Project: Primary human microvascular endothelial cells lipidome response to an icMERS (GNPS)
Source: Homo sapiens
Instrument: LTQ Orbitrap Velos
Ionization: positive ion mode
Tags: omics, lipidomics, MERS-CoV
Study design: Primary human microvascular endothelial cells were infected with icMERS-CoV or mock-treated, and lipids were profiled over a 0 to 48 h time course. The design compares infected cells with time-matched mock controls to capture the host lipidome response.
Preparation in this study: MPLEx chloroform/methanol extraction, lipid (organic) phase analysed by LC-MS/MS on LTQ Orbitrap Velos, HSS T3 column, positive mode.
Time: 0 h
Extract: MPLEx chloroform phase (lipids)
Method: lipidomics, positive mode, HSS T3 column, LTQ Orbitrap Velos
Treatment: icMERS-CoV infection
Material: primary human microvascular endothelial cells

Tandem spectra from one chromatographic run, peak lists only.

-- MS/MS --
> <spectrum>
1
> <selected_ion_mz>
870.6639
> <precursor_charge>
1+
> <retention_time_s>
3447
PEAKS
184.0601	52
262.1650	6
683.6264	5
684.8250	8
685.6528	100
729.7043	37
811.9562	15
812.6722	80
852.8017	16
853.7084	6

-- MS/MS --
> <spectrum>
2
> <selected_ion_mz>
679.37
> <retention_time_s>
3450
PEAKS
223.2325	1
305.2895	12
321.9907	83
323.3098	56
567.3647	2
623.4367	13
659.4675	1
660.4932	5
661.6741	30
662.3727	100

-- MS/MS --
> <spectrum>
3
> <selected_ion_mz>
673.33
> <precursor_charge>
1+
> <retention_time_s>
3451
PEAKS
279.2632	3
299.3375	4
342.0252	8
343.1468	5
614.9652	2
617.4333	3
637.5980	5
654.5643	7
655.6509	48
656.3710	100

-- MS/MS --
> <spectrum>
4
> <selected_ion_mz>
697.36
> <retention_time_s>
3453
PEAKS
323.3174	31
340.0905	19
566.6609	18
585.3844	14
641.5103	100
661.9951	11
662.6445	22
678.7050	21
679.6292	72
680.4890	51

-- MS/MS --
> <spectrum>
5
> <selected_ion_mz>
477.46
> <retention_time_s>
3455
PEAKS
295.2670	11
309.2864	12
323.3430	13
337.3689	17
351.3842	18
365.4033	14
379.3567	14
393.4243	20
407.4130	13
459.5174	100

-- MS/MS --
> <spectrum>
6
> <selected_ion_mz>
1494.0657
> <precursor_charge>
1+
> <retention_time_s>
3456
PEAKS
718.6785	6
719.9255	15
720.6396	100
734.6349	12
774.6376	85
775.7031	9
776.6777	4
788.6730	16
957.7347	12
1435.1721	6

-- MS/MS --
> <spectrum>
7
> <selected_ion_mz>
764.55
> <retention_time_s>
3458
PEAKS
119.0853	4
121.1008	4
184.0730	65
185.0764	7
186.0772	5
280.2992	5
361.2728	31
378.2759	18
387.2883	100
404.2914	10

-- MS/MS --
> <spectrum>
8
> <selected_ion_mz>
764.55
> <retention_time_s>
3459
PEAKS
184.0486	13
280.3456	3
361.2677	16
364.2702	4
378.2707	100
387.2763	45
404.2700	70
579.5059	10
623.5463	13
746.5635	28

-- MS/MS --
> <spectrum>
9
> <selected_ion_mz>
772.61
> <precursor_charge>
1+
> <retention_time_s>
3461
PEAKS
184.0483	100
185.0284	22
186.0471	8
629.6647	2
630.5911	2
631.5795	15
649.6725	1
712.6539	1
713.6665	2
729.5305	18

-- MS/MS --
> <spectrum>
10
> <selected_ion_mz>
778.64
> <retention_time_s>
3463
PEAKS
184.0729	100
185.0764	40
186.0772	36
187.0808	8
387.2878	17
388.2917	32
389.2957	20
391.2791	7
392.2809	5
637.5535	14

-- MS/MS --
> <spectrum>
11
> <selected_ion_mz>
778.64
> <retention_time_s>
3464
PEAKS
184.0199	8
387.2952	11
388.3198	18
389.3294	14
390.3269	47
391.3271	60
392.3133	39
421.3981	13
637.6060	100
760.6335	26

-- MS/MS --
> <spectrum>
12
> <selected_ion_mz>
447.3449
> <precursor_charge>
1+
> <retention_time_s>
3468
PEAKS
85.1143	24
99.1155	18
141.1263	82
149.0477	5
167.1179	1
177.2170	1
289.1277	100
307.2065	32
431.0089	2

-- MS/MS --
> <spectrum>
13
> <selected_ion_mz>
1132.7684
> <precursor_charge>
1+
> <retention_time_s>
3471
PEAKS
610.6844	4
628.6455	66
646.5971	15
720.6774	15
721.6833	16
790.7606	13
808.7358	6
952.8425	15
970.8726	15
1114.8452	100

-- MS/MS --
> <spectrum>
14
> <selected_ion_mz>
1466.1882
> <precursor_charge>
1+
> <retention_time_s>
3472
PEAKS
720.6754	98
721.6705	5
722.6940	2
734.6908	15
745.9760	8
746.7126	100
760.6684	17
903.7239	8
929.7804	8
1407.1871	7

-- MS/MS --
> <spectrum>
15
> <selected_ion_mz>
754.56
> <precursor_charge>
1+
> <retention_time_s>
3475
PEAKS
364.2585	83
365.2569	100
366.2662	47
389.3380	23
390.3445	51
391.3176	45
392.2462	9
613.5981	37
735.6602	7
736.6106	39

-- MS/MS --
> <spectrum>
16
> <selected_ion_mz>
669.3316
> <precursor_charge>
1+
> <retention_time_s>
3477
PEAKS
295.3222	68
340.0210	24
613.5424	7
649.6896	2
650.9858	11
652.2766	100

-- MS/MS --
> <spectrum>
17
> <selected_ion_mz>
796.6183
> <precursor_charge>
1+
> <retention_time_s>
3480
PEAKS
184.0458	100
185.0628	1
613.6248	1
653.6634	3
654.6575	14
655.6353	39
737.6240	4
779.5384	2

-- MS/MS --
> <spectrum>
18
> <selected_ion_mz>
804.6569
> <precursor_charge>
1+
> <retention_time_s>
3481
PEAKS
95.0848	2
109.1011	2
119.0845	2
124.9992	3
164.0070	2
184.0728	100
185.0764	32
186.0772	29
187.0817	7
619.5673	5

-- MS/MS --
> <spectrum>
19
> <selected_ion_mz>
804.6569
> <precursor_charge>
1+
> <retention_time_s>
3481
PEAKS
184.0709	12
390.3441	6
444.4266	5
605.7496	7
619.6017	100
635.5729	5
663.6158	59
745.6586	8
746.6656	32
786.8369	12

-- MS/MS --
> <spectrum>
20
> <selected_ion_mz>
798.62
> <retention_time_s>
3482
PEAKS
184.0654	100
185.0292	17
186.0566	4
614.6791	1
657.5715	2
675.6955	1
738.5789	5
739.5811	3
755.5427	10
780.6678	1

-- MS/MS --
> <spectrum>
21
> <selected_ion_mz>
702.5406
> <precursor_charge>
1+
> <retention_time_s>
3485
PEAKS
313.3427	17
339.3501	20
364.3196	83
390.3092	100
390.9156	3
561.5943	2
684.6467	25

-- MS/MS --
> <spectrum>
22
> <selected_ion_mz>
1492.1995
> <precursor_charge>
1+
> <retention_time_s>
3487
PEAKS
746.7255	100
747.6471	97
748.6450	1
760.6692	16
761.6731	16
772.7543	1
831.7419	1
929.7197	8
930.7502	9
1434.1454	5

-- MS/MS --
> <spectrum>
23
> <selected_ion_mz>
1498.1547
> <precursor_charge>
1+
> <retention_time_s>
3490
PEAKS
720.8892	22
734.7113	30
735.6122	38
747.6340	60
748.7021	32
749.7000	100
751.7263	18
764.7902	39
778.7249	33
834.0571	24

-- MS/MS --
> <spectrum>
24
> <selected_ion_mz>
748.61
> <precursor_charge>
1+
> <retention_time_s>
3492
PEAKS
184.0603	100
185.0718	26
186.0456	10
705.5610	4

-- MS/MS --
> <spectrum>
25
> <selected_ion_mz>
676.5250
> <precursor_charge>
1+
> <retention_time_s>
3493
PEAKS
285.3222	1
313.3390	19
364.3148	100
392.3181	8
658.6115	15

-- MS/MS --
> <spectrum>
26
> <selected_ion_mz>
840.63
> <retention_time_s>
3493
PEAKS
184.0562	100
185.0463	21
186.0409	9
654.7915	2
655.6668	73
742.6668	3
753.7032	2
781.7039	2
822.7687	2

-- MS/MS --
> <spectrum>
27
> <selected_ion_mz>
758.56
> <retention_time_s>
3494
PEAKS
95.0850	3
97.1007	2
109.1008	2
121.1008	2
124.9995	3
184.0730	100
265.2519	3
279.2675	3
294.3147	25
617.5486	35

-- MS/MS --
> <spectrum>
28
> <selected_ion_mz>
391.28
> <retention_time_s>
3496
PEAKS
71.0932	16
113.1400	33
149.0374	100
167.0543	20
261.0601	20
279.1621	91
292.3289	25
293.3397	34
294.3188	31
373.4156	12

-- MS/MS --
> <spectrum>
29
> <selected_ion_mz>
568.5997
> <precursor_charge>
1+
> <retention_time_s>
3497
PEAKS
532.6693	7
550.6922	100
551.6715	66

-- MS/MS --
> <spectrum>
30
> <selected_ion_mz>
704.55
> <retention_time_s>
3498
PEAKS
184.0729	77
227.2000	91
255.2314	41
283.2626	40
311.2934	100
313.2729	34
314.2763	42
339.2885	46
340.2916	76
341.2947	47

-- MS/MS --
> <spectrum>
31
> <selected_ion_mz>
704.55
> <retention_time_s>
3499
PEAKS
311.3622	17
340.3360	26
364.3516	70
365.3230	100
366.2822	50
390.3635	44
391.3489	74
392.3188	51
563.6016	93
686.6468	58

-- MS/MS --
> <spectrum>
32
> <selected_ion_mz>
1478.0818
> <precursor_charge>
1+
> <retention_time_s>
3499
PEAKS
720.8036	11
732.6979	62
744.6343	5
746.7164	100
752.8208	7
758.8224	9
760.8367	10
915.9607	7
941.8829	6
1419.2111	9

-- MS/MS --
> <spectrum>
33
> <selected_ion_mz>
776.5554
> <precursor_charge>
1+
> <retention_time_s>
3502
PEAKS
184.1020	2
294.3646	2
385.3146	32
390.3858	1
392.3108	100
393.0067	3
508.3647	2
635.5755	4
758.6274	14

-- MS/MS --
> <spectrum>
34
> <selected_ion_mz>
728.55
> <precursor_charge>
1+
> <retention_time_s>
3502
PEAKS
95.0851	4
109.1009	3
121.1009	4
135.1166	3
292.2993	7
339.2886	100
363.2890	5
364.2910	10
365.2938	7
390.2758	17

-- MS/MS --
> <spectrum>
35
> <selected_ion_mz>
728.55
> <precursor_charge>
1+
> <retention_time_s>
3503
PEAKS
292.3109	1
339.3407	20
363.4082	4
364.3342	21
365.3278	25
366.3073	11
390.3049	100
390.9352	3
587.6222	29
710.6349	22

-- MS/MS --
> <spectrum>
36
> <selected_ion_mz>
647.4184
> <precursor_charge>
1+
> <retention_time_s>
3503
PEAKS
423.1714	3
479.2315	23
535.1279	1
535.2786	46
535.3458	58
591.3538	100
647.4207	93

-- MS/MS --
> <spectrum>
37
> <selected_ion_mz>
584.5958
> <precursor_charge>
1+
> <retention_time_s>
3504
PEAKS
296.3305	52
440.4453	20
454.4607	27
468.4764	24
482.4920	21
496.5079	22
510.5235	22
524.5386	22
566.5864	25
584.5966	100

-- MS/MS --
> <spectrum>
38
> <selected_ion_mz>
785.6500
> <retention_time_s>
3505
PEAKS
184.0524	100
185.1104	2
601.6116	1
602.6243	2
725.6475	16
726.7132	17
767.7585	18

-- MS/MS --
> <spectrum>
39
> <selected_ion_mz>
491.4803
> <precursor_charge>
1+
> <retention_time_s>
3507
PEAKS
95.0850	55
109.1007	91
113.0592	100
123.0800	35
123.1164	90
137.0957	43
137.1321	78
151.1477	67
155.1062	39
491.4781	37

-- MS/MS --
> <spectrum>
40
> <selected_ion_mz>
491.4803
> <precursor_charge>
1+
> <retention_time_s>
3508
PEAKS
253.2344	19
267.1952	21
281.2410	24
309.2837	26
323.3065	29
351.3289	22
365.3222	25
407.3872	21
473.4584	100
474.4280	19

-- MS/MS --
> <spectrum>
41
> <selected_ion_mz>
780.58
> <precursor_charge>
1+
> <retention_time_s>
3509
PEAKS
389.4208	18
390.3634	86
391.3159	100
392.2714	43
393.2906	4
394.3215	4
639.5792	98
737.6034	2
761.6636	7
762.6459	28

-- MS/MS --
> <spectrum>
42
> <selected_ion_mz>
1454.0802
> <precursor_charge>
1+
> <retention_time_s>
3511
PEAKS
364.2267	25
389.2787	14
390.2622	22
611.5133	9
702.5499	38
703.5903	31
752.5999	100
753.5820	91
925.9124	11
975.8356	11

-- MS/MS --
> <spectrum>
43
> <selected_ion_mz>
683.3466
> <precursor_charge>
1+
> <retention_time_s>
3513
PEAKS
195.2052	2
291.3194	12
309.3201	77
340.0221	24
537.6484	4
552.7832	2
627.5172	8
664.0060	3
665.1147	9
666.3025	100

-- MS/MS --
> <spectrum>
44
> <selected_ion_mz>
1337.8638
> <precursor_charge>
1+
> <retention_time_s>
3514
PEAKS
630.7504	19
770.5910	37
771.9301	19
772.7706	100
954.9466	16
971.9406	22
972.9518	20
1116.8463	39
1134.8475	19
1319.8307	33

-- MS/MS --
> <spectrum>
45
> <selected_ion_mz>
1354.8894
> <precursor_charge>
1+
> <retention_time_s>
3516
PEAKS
566.7025	23
567.7534	8
746.7574	7
770.7453	13
771.7344	12
786.7950	12
787.7159	12
788.7146	100
789.6956	96
1325.0959	6

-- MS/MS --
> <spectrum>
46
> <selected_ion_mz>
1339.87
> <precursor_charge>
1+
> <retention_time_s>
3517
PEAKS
568.8616	7
631.8239	5
772.1213	11
772.8016	100
773.6608	20
774.7405	10
788.7094	20
1178.0714	9
1308.0167	4
1322.0667	5

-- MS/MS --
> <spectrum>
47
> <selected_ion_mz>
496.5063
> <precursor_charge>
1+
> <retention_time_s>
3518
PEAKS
149.1926	2
167.1584	10
233.2295	2
422.4922	9
440.2458	4
461.4707	100
462.3365	2
478.5041	20
479.4921	43
480.1276	2

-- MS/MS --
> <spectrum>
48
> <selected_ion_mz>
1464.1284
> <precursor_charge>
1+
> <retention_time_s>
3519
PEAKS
718.7463	93
720.7099	52
732.7479	28
746.7887	85
789.8483	18
796.8260	100
901.7635	28
1323.4537	11
1405.2032	28
1433.1826	16

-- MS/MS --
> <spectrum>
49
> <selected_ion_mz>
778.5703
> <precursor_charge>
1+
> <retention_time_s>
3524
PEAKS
93.0694	7
95.0850	7
119.0852	6
121.1008	7
133.1009	6
292.2992	9
387.2880	19
389.3042	100
390.2757	19
415.3196	8

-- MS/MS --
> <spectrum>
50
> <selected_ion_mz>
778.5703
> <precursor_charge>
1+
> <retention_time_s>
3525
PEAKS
364.2806	11
387.3439	9
389.4617	44
390.3042	100
392.3036	24
393.2778	6
415.3474	5
418.3431	13
637.6299	45
760.6689	22

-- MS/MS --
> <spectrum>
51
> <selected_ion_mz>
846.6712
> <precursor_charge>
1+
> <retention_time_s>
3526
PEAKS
184.0564	37
580.4884	3
660.7996	2
661.7672	22
705.6869	100
786.6649	2
787.6675	11
788.7397	26
811.8531	3
828.9647	3

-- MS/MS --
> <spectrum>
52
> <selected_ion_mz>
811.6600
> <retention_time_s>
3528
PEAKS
184.1026	100
627.6249	6
628.6243	5
751.6323	34
752.6456	35
753.6287	4
793.7704	15

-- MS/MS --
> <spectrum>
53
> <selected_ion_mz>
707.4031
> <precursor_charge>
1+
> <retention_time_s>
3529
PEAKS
184.0818	6
321.9588	38
333.3385	30
350.3935	3
351.3437	100
564.6036	2
566.5967	7
688.1080	2
689.5387	21
690.3705	71

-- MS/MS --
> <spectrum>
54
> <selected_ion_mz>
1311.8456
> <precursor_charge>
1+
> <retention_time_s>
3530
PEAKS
566.5026	11
604.5837	8
746.7031	100
772.7513	10
788.7037	46
928.8003	7
1090.8267	12
1108.3646	5
1150.0682	6
1293.9147	15

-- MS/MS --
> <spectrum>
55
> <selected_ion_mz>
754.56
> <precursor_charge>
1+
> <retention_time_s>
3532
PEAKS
361.2922	14
362.3145	24
363.3232	16
365.3038	4
390.3471	4
392.3694	67
393.3207	100
394.2916	58
613.6005	70
736.6561	35

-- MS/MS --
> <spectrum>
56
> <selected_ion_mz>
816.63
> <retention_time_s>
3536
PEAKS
184.0172	100
185.0544	28
186.0316	11
551.4210	1
552.4518	1
605.7758	1
631.6869	4
675.5880	2
757.6050	2
773.5560	5

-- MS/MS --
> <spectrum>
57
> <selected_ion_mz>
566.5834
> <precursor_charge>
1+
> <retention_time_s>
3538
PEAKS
296.2943	2
296.3306	13
297.3340	1
300.3256	2
310.3099	13
314.3054	1
510.2830	1
548.5756	7
549.5791	1
566.5856	100

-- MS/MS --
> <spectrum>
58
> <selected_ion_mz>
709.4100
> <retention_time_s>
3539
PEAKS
322.0996	16
323.0406	11
324.0889	17
333.3883	14
334.3500	8
351.3553	61
352.4034	29
653.5819	11
690.7574	12
692.2636	100

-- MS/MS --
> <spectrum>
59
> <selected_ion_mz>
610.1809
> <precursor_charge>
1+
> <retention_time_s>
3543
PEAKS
149.0445	14
221.0839	31
239.0945	9
266.9984	11
281.0505	19
285.0090	20
299.0611	13
355.0693	100
400.9838	15
415.0357	10

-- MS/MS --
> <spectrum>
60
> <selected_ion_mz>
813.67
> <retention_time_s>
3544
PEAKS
184.0829	100
185.0901	14
186.1168	3
628.7197	2
753.7777	2
754.6443	1
795.1057	3
795.8101	12

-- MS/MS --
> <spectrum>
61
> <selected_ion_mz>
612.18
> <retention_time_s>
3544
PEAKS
149.0444	11
221.0838	25
223.0803	10
264.2677	11
281.0504	14
355.0691	62
356.0696	40
357.0667	100
402.9815	11
417.0341	12

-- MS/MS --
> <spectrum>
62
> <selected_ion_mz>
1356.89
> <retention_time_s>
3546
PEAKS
566.5964	3
567.5977	5
568.6320	10
569.6619	3
772.7453	2
773.7761	1
788.6560	100
789.6757	75
790.6789	31
791.6510	5

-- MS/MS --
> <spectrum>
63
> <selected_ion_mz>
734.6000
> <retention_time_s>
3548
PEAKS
184.0256	100
294.3216	25
448.2924	2
496.3765	1
593.5872	1
610.6360	1
691.6091	1

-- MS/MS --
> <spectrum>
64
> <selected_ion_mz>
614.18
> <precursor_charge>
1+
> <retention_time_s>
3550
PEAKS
149.0444	70
221.0838	58
223.0803	66
268.9949	51
283.0475	60
285.0087	50
287.0057	100
357.0665	71
359.0642	49
404.9784	42

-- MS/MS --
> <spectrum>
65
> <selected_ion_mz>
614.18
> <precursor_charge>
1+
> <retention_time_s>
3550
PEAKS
283.1581	5
355.1414	19
356.1363	26
357.1219	100
358.1335	48
359.1039	68
373.1506	6
375.1162	6
581.1816	13
597.2567	9

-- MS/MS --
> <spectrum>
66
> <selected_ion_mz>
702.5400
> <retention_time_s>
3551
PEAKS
311.2919	17
313.2929	10
339.2732	23
364.2676	97
390.2719	57
392.2680	100
392.9977	3
561.5586	2
683.9615	2
684.6032	37

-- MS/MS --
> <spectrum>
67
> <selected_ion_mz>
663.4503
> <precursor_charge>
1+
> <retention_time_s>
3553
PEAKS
439.2018	14
495.2644	100
551.3275	77
607.3899	24
663.4519	3

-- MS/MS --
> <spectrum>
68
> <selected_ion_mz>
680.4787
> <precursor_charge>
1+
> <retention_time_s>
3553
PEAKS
550.3220	7
568.3830	9
617.8931	6
622.8619	9
623.6561	24
624.5877	100
625.8329	7
645.7449	11
662.8258	53
663.5972	85

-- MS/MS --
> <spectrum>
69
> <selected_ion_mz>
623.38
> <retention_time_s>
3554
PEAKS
455.1968	13
511.2595	100
567.3220	63
623.3843	11

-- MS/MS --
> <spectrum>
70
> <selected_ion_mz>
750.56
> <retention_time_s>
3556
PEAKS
184.1193	19
364.2854	42
387.4584	11
390.4408	38
607.7452	34
608.6215	35
609.6321	100
663.6284	44
707.6331	25
732.6356	13

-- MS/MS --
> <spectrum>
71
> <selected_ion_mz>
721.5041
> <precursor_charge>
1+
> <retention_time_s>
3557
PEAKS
184.0172	53
185.0688	10
186.0341	3
579.6041	13
580.5264	32
581.5734	100
607.4930	3
663.5806	30
703.7552	3
705.6130	6

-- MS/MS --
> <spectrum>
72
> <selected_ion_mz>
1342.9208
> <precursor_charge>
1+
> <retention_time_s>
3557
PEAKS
608.5934	22
623.4565	30
639.8870	25
663.5001	100
664.6254	34
776.9130	40
1268.0338	21
1271.5658	26
1324.9830	39
1325.7734	73

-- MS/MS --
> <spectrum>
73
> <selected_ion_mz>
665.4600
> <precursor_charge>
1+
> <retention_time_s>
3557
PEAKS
439.2009	5
440.2053	16
441.2089	14
495.2646	15
496.2681	74
497.2708	100
551.3295	3
552.3307	27
553.3337	67
609.3966	16

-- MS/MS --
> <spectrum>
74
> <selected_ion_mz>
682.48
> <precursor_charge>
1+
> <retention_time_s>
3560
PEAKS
395.4450	9
411.4613	7
535.5322	16
549.6017	6
570.4193	10
624.6865	8
625.5461	9
631.7848	11
664.9361	52
665.6440	100

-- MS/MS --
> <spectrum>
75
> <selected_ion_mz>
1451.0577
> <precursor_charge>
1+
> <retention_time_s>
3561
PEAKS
563.6909	26
580.5736	38
605.6386	46
606.7119	100
607.7548	24
705.9581	29
746.6550	51
747.6321	44
748.7940	27
814.7804	21

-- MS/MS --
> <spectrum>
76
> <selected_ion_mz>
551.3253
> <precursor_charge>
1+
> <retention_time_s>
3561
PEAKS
221.0840	1
327.0773	6
383.1399	35
439.2021	93
440.2073	2
495.2646	100
496.2661	3
551.3281	3

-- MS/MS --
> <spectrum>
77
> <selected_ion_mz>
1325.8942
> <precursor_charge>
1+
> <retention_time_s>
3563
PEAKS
181.0267	7
383.1261	8
439.1908	13
495.2639	92
551.3269	100
605.5094	7
607.3882	39
783.3957	8
814.3305	7
828.1259	7

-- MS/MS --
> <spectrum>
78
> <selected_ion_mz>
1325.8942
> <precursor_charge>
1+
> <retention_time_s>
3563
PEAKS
327.0796	2
383.2437	2
439.3078	7
495.2881	26
551.3524	22
607.4366	35
663.4933	100
664.1029	3

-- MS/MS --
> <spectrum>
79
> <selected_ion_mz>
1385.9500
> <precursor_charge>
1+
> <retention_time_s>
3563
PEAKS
608.0615	22
788.7025	51
789.7941	31
790.7012	16
855.0518	19
982.4933	20
1021.0138	100
1022.0037	81
1183.0325	76
1183.8113	19

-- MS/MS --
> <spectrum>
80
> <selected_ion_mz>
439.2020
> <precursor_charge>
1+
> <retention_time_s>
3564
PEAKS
327.0773	100
328.0809	11
383.1400	38
384.1435	5
439.2025	5

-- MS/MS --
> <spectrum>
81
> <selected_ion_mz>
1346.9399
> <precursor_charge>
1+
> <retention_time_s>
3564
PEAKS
638.7673	12
639.7703	20
656.7313	22
657.8977	36
819.3365	6
820.0255	12
981.9171	37
1142.8269	13
1143.9614	100
1185.0168	7

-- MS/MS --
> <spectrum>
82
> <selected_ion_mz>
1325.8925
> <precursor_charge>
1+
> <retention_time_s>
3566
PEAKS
495.3113	23
496.3247	27
551.3732	21
552.3944	24
607.4656	24
608.4595	33
609.5020	17
663.5367	64
664.5473	100
665.5580	62

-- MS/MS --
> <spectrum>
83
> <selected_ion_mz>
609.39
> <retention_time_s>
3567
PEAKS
343.3301	3
440.2075	7
441.2083	10
495.2665	5
496.2681	47
497.2709	100
552.3306	18
553.3339	78
591.5851	2
609.3958	13

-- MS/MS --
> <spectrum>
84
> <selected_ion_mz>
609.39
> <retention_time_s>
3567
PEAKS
221.0866	4
281.0811	6
355.0845	100
371.1321	5
496.2510	4
497.3265	6
552.4797	23
553.3801	86
577.1326	5
591.6515	3

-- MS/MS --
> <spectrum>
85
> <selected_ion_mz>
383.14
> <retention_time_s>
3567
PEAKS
327.0770	100
328.0807	10
383.1399	17

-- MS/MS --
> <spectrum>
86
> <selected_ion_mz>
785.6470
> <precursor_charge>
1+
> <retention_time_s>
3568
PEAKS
184.0469	100
339.9973	2
643.6389	2
644.6259	18
725.5605	2
726.6038	2
742.4944	1
767.7139	18
785.6413	1

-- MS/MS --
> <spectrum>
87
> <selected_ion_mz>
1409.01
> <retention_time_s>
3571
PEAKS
568.8062	11
605.7247	100
612.5488	15
633.6577	20
728.4762	19
746.9015	49
824.7268	16
989.0386	15
1256.0085	34
1391.1534	12

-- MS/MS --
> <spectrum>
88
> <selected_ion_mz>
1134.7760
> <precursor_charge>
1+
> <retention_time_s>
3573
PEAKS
613.7695	3
630.6924	17
631.7149	43
648.8025	5
649.7773	7
793.8605	5
810.7214	3
955.9414	16
973.7669	16
1117.9175	100

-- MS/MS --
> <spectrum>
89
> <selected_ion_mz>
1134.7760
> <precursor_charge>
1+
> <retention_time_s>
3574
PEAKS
264.2317	2
612.7421	4
630.6185	61
648.6396	13
792.8109	8
810.6548	6
954.7446	13
972.0317	2
972.8383	16
1116.8104	100

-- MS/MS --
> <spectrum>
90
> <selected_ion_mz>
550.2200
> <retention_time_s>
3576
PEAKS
149.0445	27
221.0839	100
225.0425	28
239.0945	31
264.2679	14
265.2714	13
281.0503	22
295.1024	36
299.0613	15
369.1210	28

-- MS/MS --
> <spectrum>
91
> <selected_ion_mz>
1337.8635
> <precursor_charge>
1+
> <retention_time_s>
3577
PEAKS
628.6356	48
630.6482	100
792.8268	51
814.5739	52
879.8120	43
971.8810	49
1003.8574	48
1134.1407	37
1134.9918	71
1176.2552	36

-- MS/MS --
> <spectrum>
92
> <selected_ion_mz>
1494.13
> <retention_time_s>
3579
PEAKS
465.4236	1
605.5633	75
606.5724	100
607.5420	49
608.5847	1
746.5548	43
747.5818	70
748.5882	39
1476.3665	2

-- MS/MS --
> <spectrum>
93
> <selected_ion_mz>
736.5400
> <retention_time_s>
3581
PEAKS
184.0729	100
185.0764	22
186.0772	8
227.1983	4
228.2029	3
266.2833	19
292.2976	3
294.3141	5
607.3870	5
663.4451	3

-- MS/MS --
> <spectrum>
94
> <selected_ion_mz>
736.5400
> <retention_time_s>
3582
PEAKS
184.0373	80
185.0647	21
227.1223	18
266.3253	20
283.1772	14
292.3405	8
294.2665	13
551.5489	13
663.4493	100
718.6886	10

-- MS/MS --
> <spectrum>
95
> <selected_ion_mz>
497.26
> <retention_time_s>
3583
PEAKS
328.0805	2
329.0830	1
383.1402	5
384.1440	17
385.1462	17
439.2018	9
440.2056	65
441.2087	100

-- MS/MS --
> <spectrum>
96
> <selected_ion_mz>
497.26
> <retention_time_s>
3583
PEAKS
384.2744	3
385.2505	3
439.3302	7
440.3203	56
441.2374	100
441.8658	3

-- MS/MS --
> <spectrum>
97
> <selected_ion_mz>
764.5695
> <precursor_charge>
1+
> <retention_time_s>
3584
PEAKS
184.0328	100
185.1237	24
186.1143	11
264.3232	6
378.3276	6
404.3794	20
579.5610	96
584.7104	12
663.5110	19
746.6638	15

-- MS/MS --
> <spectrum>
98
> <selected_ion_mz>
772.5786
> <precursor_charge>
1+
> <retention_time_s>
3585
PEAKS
95.0850	11
97.1007	6
109.1008	9
121.1008	7
123.1165	4
135.1165	7
184.0730	98
265.2519	9
293.2834	10
631.5641	100

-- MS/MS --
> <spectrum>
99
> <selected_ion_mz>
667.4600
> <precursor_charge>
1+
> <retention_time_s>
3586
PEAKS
442.2116	13
496.2696	9
497.2710	43
498.2739	100
499.2771	84
553.3343	18
554.3367	68
555.3395	84
610.3977	11
611.4011	31

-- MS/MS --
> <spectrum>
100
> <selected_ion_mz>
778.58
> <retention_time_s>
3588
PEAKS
184.1741	2
387.3232	34
389.3752	2
390.3738	7
392.3309	100
392.9646	4
418.3256	9
510.4263	2
637.6156	5
760.6903	18
